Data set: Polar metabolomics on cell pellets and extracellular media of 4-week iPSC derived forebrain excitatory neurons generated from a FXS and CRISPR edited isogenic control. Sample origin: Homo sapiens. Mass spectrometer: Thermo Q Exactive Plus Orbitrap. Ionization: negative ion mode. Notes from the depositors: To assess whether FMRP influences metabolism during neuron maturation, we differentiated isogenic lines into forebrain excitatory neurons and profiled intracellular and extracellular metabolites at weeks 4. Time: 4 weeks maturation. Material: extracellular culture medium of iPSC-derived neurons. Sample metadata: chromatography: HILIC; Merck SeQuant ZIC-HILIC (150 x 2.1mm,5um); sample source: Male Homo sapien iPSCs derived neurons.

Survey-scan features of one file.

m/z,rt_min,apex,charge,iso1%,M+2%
201.089,16.27,2.7e5,-,-,-
202.062,16.27,2.5e5,-,-,-
252.100,16.27,2.4e5,-,-,-
239.069,16.27,2.2e5,-,-,-
260.079,16.27,2.1e5,-,-,-
192.052,16.27,2.1e5,-,-,-
140.034,16.27,2.0e5,-,-,-
257.080,16.27,2.0e5,-,-,-
296.127,16.27,1.9e5,-,-,-
226.110,16.27,1.9e5,-,-,-
280.096,16.27,1.9e5,-,-,-
260.116,16.27,1.6e5,-,-,-
235.074,16.27,1.6e5,-,-,-
126.055,16.27,1.6e5,-,-,-
256.095,16.27,1.6e5,-,-,-
278.116,16.27,1.6e5,-,-,-
226.085,16.27,1.5e5,-,-,-
310.106,16.27,1.5e5,-,-,-
312.122,16.27,1.5e5,-,-,-
308.127,16.27,1.4e5,-,-,-
254.069,16.27,1.3e5,-,-,-
272.116,16.27,1.3e5,-,-,-
289.106,16.27,1.3e5,-,-,-
299.127,16.27,1.3e5,-,-,-
275.091,16.27,1.3e5,-,-,-
240.100,16.27,1.3e5,-,-,-
227.057,16.27,1.2e5,-,-,-
266.080,16.27,1.2e5,-,-,-
250.095,16.27,1.2e5,-,-,-
286.106,16.27,1.2e5,-,-,-
229.109,16.27,1.2e5,-,-,-
248.116,16.27,1.2e5,-,-,-
324.122,16.27,1.1e5,-,-,-
275.127,16.27,1.1e5,-,-,-
287.127,16.27,1.2e5,-,-,-
283.132,16.27,8.6e4,-,-,-
306.111,16.27,7.1e4,-,-,-
293.116,16.27,5.3e4,-,-,-
281.080,16.27,5.2e4,-,-,-
182.047,16.29,3.5e5,-,-,-
